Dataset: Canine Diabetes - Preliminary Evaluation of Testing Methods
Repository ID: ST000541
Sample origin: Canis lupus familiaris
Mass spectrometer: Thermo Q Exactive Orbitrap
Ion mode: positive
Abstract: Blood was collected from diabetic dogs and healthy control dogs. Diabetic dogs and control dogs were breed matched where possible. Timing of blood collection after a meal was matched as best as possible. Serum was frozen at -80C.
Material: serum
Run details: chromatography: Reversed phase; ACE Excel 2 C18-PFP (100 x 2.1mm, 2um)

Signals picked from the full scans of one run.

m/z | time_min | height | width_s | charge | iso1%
92.5031 | 15.41 | 2.3e5 | 1 | - | -
85.0759 | 15.41 | 1.2e6 | 1 | - | -
81.5203 | 15.42 | 2.1e5 | 3 | - | -
89.5065 | 15.42 | 4.4e5 | 1 | - | -
91.0083 | 15.43 | 3.4e5 | 5 | - | -
110.0231 | 15.43 | 2.5e5 | 6 | - | -
89.0080 | 15.43 | 4.2e5 | 2 | - | -
128.1179 | 15.44 | 1.9e5 | 2 | - | -
279.2310 | 15.46 | 6.4e5 | 2 | 1 | 17
335.1503 | 15.46 | 5.7e5 | 2 | 1 | 22
89.5066 | 15.46 | 4.3e5 | 2 | - | -
89.0080 | 15.47 | 4.0e5 | 1 | - | -
89.5066 | 15.48 | 4.1e5 | 1 | - | -
113.0705 | 15.48 | 3.3e5 | 1 | - | -
103.0864 | 15.48 | 2.5e5 | 1 | - | -
91.0083 | 15.48 | 2.5e5 | 2 | - | -
91.0082 | 15.50 | 3.4e5 | 1 | - | -
89.0080 | 15.51 | 4.1e5 | 2 | - | -
434.7614 | 15.51 | 2.2e5 | 70 | - | -
81.5203 | 15.51 | 2.1e5 | 2 | - | -
70.9909 | 15.51 | 1.8e5 | 3 | - | -
113.0704 | 15.52 | 2.6e5 | 3 | - | -
128.1180 | 15.53 | 2.3e5 | 2 | - | -
103.0864 | 15.53 | 1.8e5 | 2 | - | -
70.9909 | 15.54 | 1.8e5 | 4 | - | -
89.0080 | 15.54 | 3.7e5 | 3 | - | -
85.0759 | 15.54 | 1.1e6 | 1 | - | -
89.5065 | 15.55 | 4.7e5 | 2 | - | -
92.5031 | 15.55 | 2.9e5 | 13 | - | -
81.5203 | 15.55 | 1.8e5 | 2 | - | -
103.0864 | 15.56 | 1.9e5 | 1 | - | -
89.0081 | 15.58 | 4.0e5 | 3 | - | -
111.0508 | 15.58 | 3.0e5 | 15 | - | -
81.5203 | 15.58 | 2.4e5 | 1 | - | -
85.0760 | 15.59 | 7.3e5 | 1 | - | -
91.0083 | 15.59 | 3.3e5 | 6 | - | -
128.1179 | 15.59 | 2.3e5 | 1 | - | -
103.0864 | 15.59 | 1.8e5 | 1 | - | -
89.5066 | 15.59 | 4.7e5 | 3 | - | -
89.0080 | 15.61 | 4.5e5 | 1 | - | -
110.9886 | 15.62 | 2.8e5 | 8 | - | -
91.0082 | 15.62 | 3.0e5 | 1 | - | -
89.5066 | 15.63 | 4.1e5 | 4 | - | -
74.0600 | 15.63 | 3.2e5 | 35 | - | -
91.0083 | 15.63 | 2.7e5 | 1 | - | -
85.0760 | 15.64 | 8.5e5 | 1 | - | -
113.0705 | 15.64 | 3.0e5 | 1 | - | -
92.5031 | 15.66 | 2.7e5 | 2 | - | -
519.1379 | 15.66 | 2.1e5 | 3 | 1 | 51
554.1745 | 15.66 | 7.8e5 | 3 | 1 | 54
371.1000 | 15.66 | 2.6e5 | 3 | 1 | 34
85.0760 | 15.67 | 5.2e5 | 1 | - | -
110.0233 | 15.67 | 2.5e5 | 10 | - | -
81.5204 | 15.67 | 2.1e5 | 3 | - | -
89.0081 | 15.68 | 4.5e5 | 7 | - | -
92.5031 | 15.68 | 2.6e5 | 1 | - | -
85.0760 | 15.68 | 4.6e5 | 1 | - | -
91.0083 | 15.69 | 3.2e5 | 4 | - | -
89.5066 | 15.70 | 4.4e5 | 1 | - | -
85.0759 | 15.70 | 5.5e5 | 1 | - | -
92.5031 | 15.70 | 3.0e5 | 7 | - | -
81.5203 | 15.70 | 2.3e5 | 3 | - | -
110.0233 | 15.72 | 2.5e5 | 13 | - | -
113.0704 | 15.72 | 2.2e5 | 1 | - | -
329.2464 | 15.73 | 4.2e5 | 2 | 1 | 30
91.0083 | 15.73 | 3.1e5 | 2 | - | -
89.5065 | 15.74 | 4.2e5 | 2 | - | -
85.0759 | 15.74 | 6.6e5 | 1 | - | -
113.0704 | 15.75 | 3.3e5 | 1 | - | -
81.5203 | 15.75 | 1.8e5 | 3 | - | -
89.0080 | 15.75 | 4.1e5 | 1 | - | -
70.9909 | 15.75 | 1.8e5 | 2 | - | -
434.2622 | 15.75 | 2.6e5 | 66 | - | -
270.2782 | 15.77 | 2.1e5 | 3 | 1 | 15
89.0080 | 15.77 | 4.6e5 | 6 | - | -
91.0082 | 15.77 | 3.9e5 | 2 | - | -
370.3537 | 15.78 | 1.0e6 | 92 | - | -
367.1880 | 15.78 | 2.1e5 | 3 | - | -
89.5066 | 15.78 | 4.2e5 | 4 | - | -
70.9909 | 15.80 | 2.0e5 | 4 | - | -
127.1114 | 15.80 | 4.3e5 | 3 | - | -
405.2621 | 15.80 | 2.7e5 | 3 | 1 | 29
422.2888 | 15.80 | 3.9e5 | 3 | 1 | 25
427.2439 | 15.80 | 3.4e5 | 3 | 1 | 27
110.9891 | 15.80 | 3.3e5 | 2 | - | -
81.5203 | 15.80 | 2.1e5 | 2 | - | -
813.6101 | 15.81 | 4.1e5 | 135 | - | -
92.5030 | 15.81 | 3.2e5 | 1 | - | -
91.0082 | 15.81 | 3.1e5 | 1 | - | -
128.1181 | 15.81 | 3.3e5 | 1 | - | -
103.0864 | 15.81 | 2.9e5 | 2 | - | -
126.1024 | 15.81 | 2.6e5 | 1 | - | -
81.5203 | 15.83 | 1.9e5 | 2 | - | -
85.0759 | 15.83 | 1.1e6 | 1 | - | -
110.9889 | 15.83 | 3.1e5 | 2 | - | -
103.0864 | 15.83 | 2.9e5 | 1 | - | -
126.1025 | 15.83 | 2.2e5 | 1 | - | -
128.1181 | 15.83 | 2.2e5 | 1 | - | -
89.5066 | 15.83 | 4.1e5 | 1 | - | -
113.0705 | 15.84 | 5.9e5 | 1 | - | -
140.0816 | 15.84 | 2.5e5 | 2 | - | -
92.5031 | 15.84 | 2.9e5 | 2 | - | -
433.7627 | 15.85 | 4.5e5 | 76 | - | -
400.3408 | 15.85 | 4.6e5 | 6 | 1 | 32
92.5030 | 15.85 | 2.9e5 | 1 | - | -
103.0864 | 15.85 | 2.9e5 | 1 | - | -
118.0279 | 15.85 | 2.7e5 | 123 | - | -
89.5066 | 15.85 | 4.3e5 | 3 | - | -
90.5043 | 15.85 | 3.9e5 | 141 | - | -
91.0083 | 15.85 | 3.2e5 | 3 | - | -
111.0508 | 15.85 | 3.2e5 | 5 | - | -
91.0083 | 15.87 | 3.8e5 | 3 | - | -
89.0080 | 15.87 | 3.3e5 | 1 | - | -
113.0705 | 15.87 | 4.2e5 | 1 | - | -
126.1024 | 15.87 | 2.3e5 | 1 | - | -
128.1180 | 15.87 | 2.2e5 | 1 | - | -
140.0816 | 15.87 | 2.2e5 | 1 | - | -
92.5031 | 15.88 | 2.8e5 | 3 | - | -
111.5188 | 15.90 | 7.5e5 | 3 | - | -
89.0080 | 15.91 | 4.6e5 | 2 | - | -
89.5065 | 15.91 | 3.8e5 | 2 | - | -
81.5203 | 15.91 | 1.9e5 | 1 | - | -
85.0759 | 15.91 | 5.3e5 | 1 | - | -
352.1769 | 15.91 | 8.0e5 | 3 | 1 | 22
110.9890 | 15.92 | 2.9e5 | 3 | - | -
81.5203 | 15.92 | 1.9e5 | 1 | - | -
70.9909 | 15.94 | 1.8e5 | 4 | - | -
89.0080 | 15.94 | 4.3e5 | 2 | - | -
113.0705 | 15.94 | 4.0e5 | 1 | - | -
103.0864 | 15.94 | 3.6e5 | 1 | - | -
91.0082 | 15.94 | 3.3e5 | 2 | - | -
128.1179 | 15.94 | 2.8e5 | 1 | - | -
126.1025 | 15.94 | 2.4e5 | 1 | - | -
140.0815 | 15.94 | 1.8e5 | 2 | - | -
74.0600 | 15.96 | 3.4e5 | 29 | - | -
81.0447 | 15.96 | 3.2e5 | 2 | - | -
305.2464 | 15.96 | 4.7e5 | 2 | 1 | 24
89.0079 | 15.96 | 3.9e5 | 1 | - | -
110.0233 | 15.96 | 2.4e5 | 40 | - | -
89.5065 | 15.97 | 4.1e5 | 2 | - | -
361.1659 | 15.97 | 3.5e5 | 3 | 1 | 19
91.0082 | 15.97 | 3.4e5 | 2 | - | -
89.5065 | 15.98 | 4.5e5 | 1 | - | -
92.5031 | 15.99 | 3.4e5 | 7 | - | -
256.2625 | 15.99 | 8.7e5 | 3 | 1 | 16
85.0759 | 15.99 | 1.3e6 | 1 | - | -
113.0705 | 16.00 | 4.2e5 | 1 | - | -
128.1180 | 16.00 | 2.4e5 | 4 | - | -
126.1024 | 16.00 | 2.1e5 | 3 | - | -
111.0509 | 16.01 | 3.0e5 | 3 | - | -
315.2519 | 16.02 | 5.5e5 | 3 | 1 | 21
89.5071 | 16.02 | 3.5e5 | 1 | - | -
91.0083 | 16.02 | 3.4e5 | 2 | - | -
85.0759 | 16.04 | 1.2e6 | 1 | - | -
91.0083 | 16.04 | 3.5e5 | 3 | - | -
426.3565 | 16.04 | 1.2e6 | 6 | 1 | 30
114.0163 | 16.05 | 1.0e6 | 233 | - | -
269.2255 | 16.05 | 2.5e5 | 3 | 1 | 29
81.5204 | 16.05 | 1.9e5 | 2 | - | -
92.5031 | 16.05 | 2.8e5 | 3 | - | -
255.6445 | 16.06 | 2.7e5 | 3 | 2 | 36
89.5066 | 16.07 | 4.5e5 | 3 | - | -
111.0509 | 16.07 | 3.0e5 | 2 | - | -
113.0704 | 16.09 | 5.2e5 | 1 | - | -
103.0864 | 16.09 | 4.0e5 | 1 | - | -
110.9889 | 16.09 | 2.9e5 | 3 | - | -
87.0553 | 16.09 | 2.0e5 | 5 | - | -
140.0815 | 16.09 | 1.9e5 | 1 | - | -
87.0915 | 16.09 | 1.8e5 | 2 | - | -
91.0083 | 16.09 | 3.3e5 | 5 | - | -
282.2782 | 16.09 | 2.8e5 | 3 | 1 | 22
128.1180 | 16.09 | 2.3e5 | 1 | - | -
100.5099 | 16.09 | 8.6e5 | 269 | - | -
92.5031 | 16.09 | 2.7e5 | 2 | - | -
89.5065 | 16.10 | 4.0e5 | 3 | - | -
111.0510 | 16.10 | 3.2e5 | 6 | - | -
331.2625 | 16.11 | 2.2e5 | 2 | 1 | 15
113.0704 | 16.11 | 2.8e5 | 1 | - | -
434.2620 | 16.13 | 1.9e5 | 13 | - | -
127.1115 | 16.13 | 4.6e5 | 3 | 1 | 10
89.0080 | 16.13 | 3.7e5 | 3 | - | -
70.9909 | 16.13 | 1.9e5 | 8 | - | -
92.5030 | 16.14 | 3.1e5 | 1 | - | -
113.0705 | 16.14 | 3.8e5 | 2 | - | -
81.0447 | 16.14 | 2.8e5 | 4 | - | -
89.5066 | 16.15 | 4.0e5 | 6 | - | -
110.9893 | 16.15 | 3.2e5 | 4 | - | -
103.0864 | 16.16 | 2.0e5 | 4 | - | -
81.5203 | 16.17 | 2.0e5 | 2 | - | -
91.0083 | 16.17 | 3.5e5 | 4 | - | -
128.1180 | 16.17 | 2.2e5 | 1 | - | -
89.0080 | 16.18 | 3.6e5 | 1 | - | -
85.0760 | 16.18 | 7.9e5 | 1 | - | -
436.2302 | 16.19 | 2.1e5 | 75 | - | -
92.5031 | 16.19 | 3.0e5 | 3 | - | -
81.5203 | 16.19 | 2.0e5 | 2 | - | -
113.0705 | 16.19 | 4.3e5 | 1 | - | -
110.9894 | 16.19 | 3.0e5 | 3 | - | -
90.9766 | 16.19 | 1.9e5 | 37 | - | -
126.1025 | 16.19 | 1.9e5 | 1 | - | -
807.5706 | 16.20 | 5.6e5 | 51 | - | -
838.6245 | 16.20 | 2.5e5 | 79 | - | -
787.6012 | 16.21 | 5.1e5 | 132 | - | -
797.5846 | 16.21 | 3.5e5 | 73 | 1 | 33
103.0501 | 16.21 | 2.8e5 | 421 | - | -
81.0447 | 16.21 | 4.2e5 | 1 | - | -
103.0864 | 16.21 | 2.5e5 | 1 | - | -
140.0679 | 16.21 | 3.1e5 | 4 | - | -
816.5837 | 16.21 | 2.4e5 | 3 | 1 | 54
856.5816 | 16.21 | 2.4e5 | 4 | 1 | 51
834.5977 | 16.22 | 1.3e6 | 92 | 1 | 48
281.2467 | 16.22 | 1.3e6 | 3 | 1 | 20
806.5668 | 16.22 | 1.3e6 | 50 | - | -
780.5498 | 16.22 | 8.4e5 | 4 | 1 | 47
830.5648 | 16.22 | 6.9e5 | 4 | 1 | 51
804.5490 | 16.22 | 5.2e5 | 4 | 1 | 51
795.6095 | 16.22 | 3.5e5 | 81 | - | -
858.5964 | 16.22 | 2.8e5 | 4 | 1 | 45
341.1587 | 16.22 | 2.2e5 | 3 | 1 | 30
788.6131 | 16.22 | 7.2e5 | 140 | - | -
263.2361 | 16.22 | 5.0e5 | 3 | 1 | 18
828.5503 | 16.22 | 3.2e5 | 8 | - | -
452.2390 | 16.22 | 2.2e5 | 5 | 1 | 32
818.5609 | 16.22 | 1.8e5 | 3 | 1 | 56
796.5812 | 16.23 | 7.0e5 | 77 | - | -
269.2255 | 16.23 | 3.6e5 | 3 | 1 | 24
89.5065 | 16.24 | 3.7e5 | 1 | - | -
81.5204 | 16.24 | 2.0e5 | 2 | - | -
103.0864 | 16.24 | 3.2e5 | 2 | - | -
113.0705 | 16.24 | 9.5e5 | 2 | 1 | 5
110.0714 | 16.24 | 7.5e5 | 2 | 1 | 5
99.0552 | 16.24 | 5.0e5 | 2 | - | -
140.0816 | 16.24 | 3.8e5 | 2 | - | -
128.1180 | 16.24 | 3.4e5 | 2 | - | -
91.0083 | 16.24 | 3.4e5 | 2 | - | -
81.0447 | 16.24 | 2.9e5 | 3 | - | -
111.0912 | 16.24 | 2.8e5 | 12 | - | -
126.1025 | 16.24 | 2.7e5 | 2 | - | -
87.0916 | 16.24 | 2.0e5 | 1 | - | -
87.0553 | 16.24 | 1.8e5 | 2 | - | -
111.0507 | 16.25 | 3.2e5 | 22 | - | -
92.5031 | 16.25 | 3.0e5 | 2 | - | -
70.9909 | 16.25 | 1.8e5 | 2 | - | -
89.5066 | 16.26 | 3.8e5 | 3 | - | -
89.0081 | 16.27 | 4.0e5 | 7 | - | -
111.5188 | 16.27 | 7.4e5 | 6 | - | -
110.9890 | 16.27 | 3.0e5 | 3 | - | -
165.0906 | 16.28 | 2.6e5 | 13 | - | -
91.0083 | 16.29 | 3.5e5 | 4 | - | -
92.5031 | 16.29 | 2.9e5 | 3 | - | -
74.0600 | 16.29 | 3.2e5 | 5 | - | -
423.2501 | 16.31 | 2.9e5 | 7 | 1 | 26
81.5203 | 16.31 | 1.8e5 | 2 | - | -
70.9909 | 16.32 | 1.8e5 | 1 | - | -
109.0224 | 16.33 | 2.6e5 | 17 | - | -
269.2255 | 16.34 | 1.1e6 | 3 | 1 | 24
91.0083 | 16.34 | 3.6e5 | 3 | - | -
92.5031 | 16.34 | 3.0e5 | 9 | - | -
85.0759 | 16.34 | 1.4e6 | 4 | - | -
81.5204 | 16.34 | 2.2e5 | 4 | - | -
70.9910 | 16.34 | 1.9e5 | 2 | - | -
89.0080 | 16.34 | 3.6e5 | 2 | - | -
110.9891 | 16.36 | 3.1e5 | 7 | - | -
74.0600 | 16.36 | 3.5e5 | 9 | - | -
89.0080 | 16.38 | 3.5e5 | 2 | - | -
89.5066 | 16.38 | 4.1e5 | 16 | - | -
91.0082 | 16.39 | 3.0e5 | 1 | - | -
128.1180 | 16.41 | 3.0e5 | 2 | - | -
126.1024 | 16.41 | 2.9e5 | 2 | - | -
91.0083 | 16.42 | 3.1e5 | 2 | - | -
103.0864 | 16.42 | 2.8e5 | 2 | - | -
89.0080 | 16.43 | 3.5e5 | 6 | - | -
140.0815 | 16.43 | 2.5e5 | 3 | - | -
109.0224 | 16.43 | 2.4e5 | 8 | - | -
87.0553 | 16.43 | 1.9e5 | 5 | - | -
91.0082 | 16.44 | 3.2e5 | 1 | - | -
434.7616 | 16.45 | 2.2e5 | 39 | - | -
81.5203 | 16.46 | 1.9e5 | 2 | - | -
113.0705 | 16.47 | 6.5e5 | 1 | - | -
81.0447 | 16.47 | 3.2e5 | 2 | - | -
92.5031 | 16.47 | 2.9e5 | 3 | - | -
140.0816 | 16.47 | 2.4e5 | 1 | - | -
122.0710 | 16.47 | 2.4e5 | 10 | - | -
128.1180 | 16.47 | 2.6e5 | 1 | - | -
103.0864 | 16.47 | 2.2e5 | 1 | - | -
91.0083 | 16.49 | 3.5e5 | 3 | - | -
85.0759 | 16.51 | 9.5e5 | 1 | - | -
85.0759 | 16.52 | 9.8e5 | 1 | - | -
433.7629 | 16.52 | 4.1e5 | 45 | - | -
91.0083 | 16.52 | 3.3e5 | 2 | - | -
85.0759 | 16.53 | 1.2e6 | 1 | - | -
103.0864 | 16.53 | 2.6e5 | 1 | - | -
89.5066 | 16.56 | 3.8e5 | 1 | - | -
89.0080 | 16.57 | 3.5e5 | 4 | - | -
85.0759 | 16.58 | 4.2e5 | 1 | - | -
89.5065 | 16.58 | 3.9e5 | 3 | - | -
90.5258 | 16.58 | 2.2e5 | 30 | - | -
110.9891 | 16.58 | 3.1e5 | 10 | - | -
91.0082 | 16.59 | 3.3e5 | 1 | - | -
92.5031 | 16.60 | 2.9e5 | 7 | - | -
110.9886 | 16.61 | 2.9e5 | 3 | - | -
149.0227 | 16.61 | 1.9e5 | 6 | - | -
391.2829 | 16.61 | 1.3e6 | 6 | 1 | 27
89.0080 | 16.61 | 3.1e5 | 5 | - | -
111.0505 | 16.63 | 3.2e5 | 5 | - | -
140.9954 | 16.63 | 2.9e5 | 195 | - | -
794.6052 | 16.65 | 6.6e5 | 85 | - | -
113.5181 | 16.66 | 4.3e5 | 93 | - | -
85.0759 | 16.66 | 3.1e5 | 1 | - | -
89.5065 | 16.67 | 3.9e5 | 2 | - | -
81.5203 | 16.67 | 2.2e5 | 5 | - | -
110.0232 | 16.67 | 1.9e5 | 2 | - | -
92.5031 | 16.67 | 3.1e5 | 3 | - | -
110.9892 | 16.68 | 3.1e5 | 3 | - | -
628.1930 | 16.68 | 6.1e5 | 3 | 1 | 55
91.0083 | 16.69 | 3.8e5 | 9 | - | -
89.0080 | 16.70 | 3.3e5 | 4 | - | -
141.9830 | 16.71 | 2.7e5 | 205 | - | -
434.2632 | 16.72 | 2.4e5 | 37 | - | -
81.5203 | 16.72 | 1.9e5 | 4 | - | -
778.5338 | 16.72 | 1.8e5 | 28 | - | -
358.3666 | 16.72 | 3.4e5 | 6 | - | -
89.5065 | 16.73 | 4.6e5 | 3 | - | -
89.0080 | 16.73 | 3.6e5 | 2 | - | -
110.9900 | 16.74 | 3.0e5 | 5 | - | -
110.0233 | 16.74 | 2.3e5 | 1 | - | -
109.0224 | 16.75 | 2.8e5 | 17 | - | -
110.5220 | 16.76 | 3.9e5 | 31 | - | -
89.0080 | 16.76 | 3.5e5 | 1 | - | -
837.6175 | 16.77 | 6.1e5 | 77 | - | -
789.6170 | 16.81 | 3.3e5 | 137 | - | -
89.5065 | 16.81 | 4.5e5 | 5 | - | -
89.0080 | 16.81 | 3.3e5 | 7 | - | -
111.0509 | 16.81 | 2.9e5 | 6 | - | -
81.5203 | 16.81 | 1.9e5 | 1 | - | -
92.5031 | 16.81 | 2.8e5 | 6 | - | -
89.5070 | 16.82 | 3.8e5 | 1 | - | -
103.9550 | 16.82 | 2.0e5 | 27 | - | -
95.0603 | 16.83 | 2.6e5 | 7 | - | -
91.0083 | 16.83 | 3.2e5 | 4 | - | -
70.9909 | 16.83 | 1.8e5 | 3 | - | -
109.0224 | 16.83 | 3.1e5 | 12 | - | -
143.0812 | 16.83 | 3.0e5 | 123 | - | -
102.0657 | 16.83 | 1.8e5 | 15 | - | -
182.0220 | 16.83 | 1.8e5 | 25 | - | -
110.9898 | 16.84 | 2.9e5 | 12 | - | -
81.5203 | 16.84 | 2.0e5 | 2 | - | -
92.5031 | 16.85 | 2.9e5 | 2 | - | -
139.9876 | 16.86 | 6.7e5 | 207 | - | -
165.1131 | 16.86 | 4.5e5 | 47 | - | -
89.5065 | 16.86 | 4.3e5 | 4 | - | -
81.0447 | 16.86 | 2.8e5 | 4 | - | -
81.5203 | 16.87 | 2.2e5 | 2 | - | -
145.9851 | 16.88 | 2.3e5 | 31 | - | -
786.5967 | 16.88 | 1.2e6 | 137 | - | -
761.5858 | 16.88 | 7.4e5 | 78 | 1 | 31
772.5822 | 16.88 | 2.9e5 | 51 | - | -
81.0447 | 16.89 | 3.0e5 | 2 | - | -
757.5556 | 16.89 | 2.8e5 | 20 | - | -
768.5920 | 16.89 | 4.4e5 | 34 | - | -
133.5296 | 16.90 | 1.4e6 | 33 | - | -
91.0082 | 16.90 | 3.1e5 | 1 | - | -
92.5031 | 16.90 | 2.8e5 | 4 | - | -
81.5203 | 16.90 | 1.9e5 | 2 | - | -
111.0520 | 16.90 | 2.8e5 | 8 | - | -
134.0317 | 16.90 | 1.8e5 | 22 | - | -
756.5516 | 16.91 | 5.9e5 | 20 | - | -
181.0140 | 16.92 | 2.7e5 | 47 | - | -
133.0326 | 16.94 | 1.1e6 | 32 | - | -
74.0600 | 16.94 | 4.5e5 | 28 | - | -
89.5065 | 16.94 | 3.7e5 | 3 | - | -
89.0080 | 16.94 | 2.8e5 | 5 | - | -
92.5031 | 16.94 | 2.4e5 | 2 | - | -
785.5864 | 16.94 | 1.4e6 | 52 | - | -
836.6131 | 16.94 | 1.2e6 | 85 | - | -
81.0447 | 16.94 | 3.4e5 | 2 | - | -
769.5947 | 16.94 | 2.3e5 | 30 | - | -
143.9582 | 16.95 | 2.6e5 | 47 | - | -
122.0962 | 16.95 | 2.1e5 | 24 | - | -
248.1698 | 16.95 | 2.0e5 | 29 | - | -
407.7470 | 16.95 | 2.6e5 | 28 | - | -
91.0083 | 16.95 | 3.7e5 | 5 | - | -
228.1951 | 16.96 | 2.7e5 | 5 | 1 | 18
134.5294 | 16.96 | 3.9e5 | 25 | - | -
123.0914 | 16.96 | 3.1e5 | 34 | - | -
81.0447 | 16.96 | 2.7e5 | 1 | - | -
81.5203 | 16.96 | 2.0e5 | 3 | - | -
228.0067 | 16.97 | 7.7e5 | 29 | - | -
270.3146 | 16.97 | 2.4e5 | 5 | 1 | 19
81.5203 | 16.97 | 2.1e5 | 2 | - | -
102.0742 | 16.98 | 4.1e5 | 23 | - | -
804.5515 | 16.99 | 6.7e5 | 7 | - | -
70.9909 | 16.99 | 1.8e5 | 3 | - | -
92.5031 | 17.00 | 2.8e5 | 3 | - | -
100.0391 | 17.01 | 1.0e6 | 2 | 1 | 6
136.0867 | 17.01 | 9.5e5 | 5 | - | -
74.0600 | 17.01 | 5.5e5 | 7 | 1 | 5
97.0522 | 17.01 | 3.2e5 | 2 | - | -
139.0738 | 17.01 | 2.3e5 | 4 | - | -
114.0681 | 17.01 | 2.3e5 | 4 | - | -
